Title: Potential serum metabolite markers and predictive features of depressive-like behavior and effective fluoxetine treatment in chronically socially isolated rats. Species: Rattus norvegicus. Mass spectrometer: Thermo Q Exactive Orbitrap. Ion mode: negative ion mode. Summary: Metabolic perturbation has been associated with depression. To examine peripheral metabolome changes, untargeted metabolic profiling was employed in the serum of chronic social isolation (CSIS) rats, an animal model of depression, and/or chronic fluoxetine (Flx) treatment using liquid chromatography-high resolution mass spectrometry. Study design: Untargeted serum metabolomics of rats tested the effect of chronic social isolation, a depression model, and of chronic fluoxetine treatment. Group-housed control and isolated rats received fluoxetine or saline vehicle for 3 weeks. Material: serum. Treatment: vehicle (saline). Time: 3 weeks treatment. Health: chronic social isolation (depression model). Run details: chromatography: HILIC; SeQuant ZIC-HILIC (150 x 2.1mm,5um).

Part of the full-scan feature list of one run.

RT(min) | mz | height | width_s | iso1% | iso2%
7.14 | 700.529 | 5.2e4 | 13 | - | -
7.14 | 756.592 | 4.4e4 | 17 | - | -
7.14 | 295.013 | 4.2e4 | 27 | - | -
7.14 | 124.009 | 3.4e4 | 23 | - | -
7.14 | 206.997 | 3.0e4 | 36 | - | -
7.14 | 171.948 | 2.1e4 | 36 | - | -
7.14 | 401.084 | 1.6e4 | 10 | - | -
7.20 | 263.023 | 3.7e5 | 13 | - | -
7.20 | 277.156 | 2.8e5 | 10 | - | -
7.20 | 187.043 | 1.6e5 | 33 | - | -
7.20 | 246.110 | 1.5e5 | 13 | - | -
7.20 | 549.161 | 1.4e5 | 13 | 32 | -
7.20 | 311.077 | 9.6e4 | 17 | - | -
7.20 | 162.042 | 8.1e4 | 13 | - | -
7.20 | 242.052 | 7.7e4 | 30 | - | -
7.20 | 702.545 | 5.6e4 | 13 | - | -
7.20 | 877.545 | 5.2e4 | 13 | 49 | -
7.20 | 202.041 | 3.8e4 | 26 | - | -
7.20 | 754.504 | 3.7e4 | 13 | - | -
7.20 | 299.077 | 3.3e4 | 20 | - | -
7.20 | 134.019 | 3.0e4 | 33 | - | -
7.20 | 89.007 | 2.6e4 | 40 | - | -
7.20 | 247.063 | 2.4e4 | 26 | - | -
7.20 | 209.095 | 2.0e4 | 16 | - | -
7.20 | 756.520 | 2.0e4 | 13 | - | -
7.20 | 175.073 | 1.8e4 | 29 | - | -
7.20 | 212.042 | 1.8e4 | 43 | - | -
7.20 | 194.083 | 1.7e4 | 30 | - | -
7.20 | 810.564 | 1.4e4 | 13 | - | -
7.20 | 339.200 | 1.3e4 | 36 | - | -
7.20 | 110.001 | 1.1e4 | 36 | - | -
7.20 | 161.023 | 1.0e4 | 43 | - | -
7.20 | 236.106 | 1.0e4 | 23 | - | -
7.20 | 240.979 | 9.8e3 | 33 | - | -
7.20 | 175.062 | 8.7e3 | 20 | - | -
7.25 | 264.055 | 1.7e5 | 20 | 7 | -
7.25 | 169.019 | 9.3e4 | 13 | - | -
7.25 | 195.052 | 9.2e4 | 27 | - | -
7.25 | 89.015 | 5.7e4 | 49 | - | -
7.25 | 290.161 | 4.8e4 | 13 | - | -
